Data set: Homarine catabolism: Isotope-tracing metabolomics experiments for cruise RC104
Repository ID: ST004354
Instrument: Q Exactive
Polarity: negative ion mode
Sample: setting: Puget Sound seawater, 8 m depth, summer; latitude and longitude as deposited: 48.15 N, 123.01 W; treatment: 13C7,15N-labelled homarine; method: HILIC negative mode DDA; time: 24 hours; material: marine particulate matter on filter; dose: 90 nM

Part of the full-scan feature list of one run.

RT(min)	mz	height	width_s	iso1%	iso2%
0.06	61.987	4.2e6	12	-	-
0.08	85.998	1.4e5	18	-	-
0.13	105.988	1.4e5	19	-	-
0.17	84.950	3.9e5	11	-	-
0.21	61.001	1.0e5	8	-	-
0.26	61.115	9.1e4	7	-	-
0.28	81.044	4.4e5	422	-	-
0.31	61.000	1.4e5	22	-	-
0.33	214.081	1.4e5	29	-	-
0.48	61.987	1.8e6	20	-	-
0.50	61.995	1.7e6	148	-	-
0.52	61.001	1.0e5	9	-	-
0.58	212.055	9.2e4	13	-	-
0.72	214.081	1.3e5	15	-	-
0.78	61.001	1.2e5	21	-	-
0.78	212.094	1.1e5	53	-	-
0.88	212.055	9.7e4	9	-	-
0.95	61.987	1.6e6	38	-	-
0.97	61.001	1.2e5	5	-	-
1.01	61.017	1.0e5	6	-	-
1.02	61.000	1.1e5	8	-	-
1.09	162.959	1.4e5	122	-	-
1.14	214.081	1.4e5	8	-	-
1.16	228.931	1.3e5	124	-	-
1.17	122.966	1.6e5	283	-	-
1.17	188.938	1.5e5	127	-	-
1.17	61.115	1.2e5	15	-	-
1.26	100.984	2.8e5	499	-	-
1.29	61.001	1.3e5	15	-	-
1.31	61.017	9.8e4	8	-	-
1.33	351.044	1.1e5	16	15	-
1.38	301.048	1.3e5	13	17	-
1.40	61.017	1.0e5	14	-	-
1.42	247.170	2.4e5	16	17	-
1.44	289.181	2.4e5	17	23	-
1.44	291.196	1.6e5	19	28	-
1.44	214.081	1.4e5	24	-	-
1.44	237.035	1.2e5	12	-	-
1.47	199.170	2.4e5	16	12	-
1.47	267.196	9.1e4	17	22	-
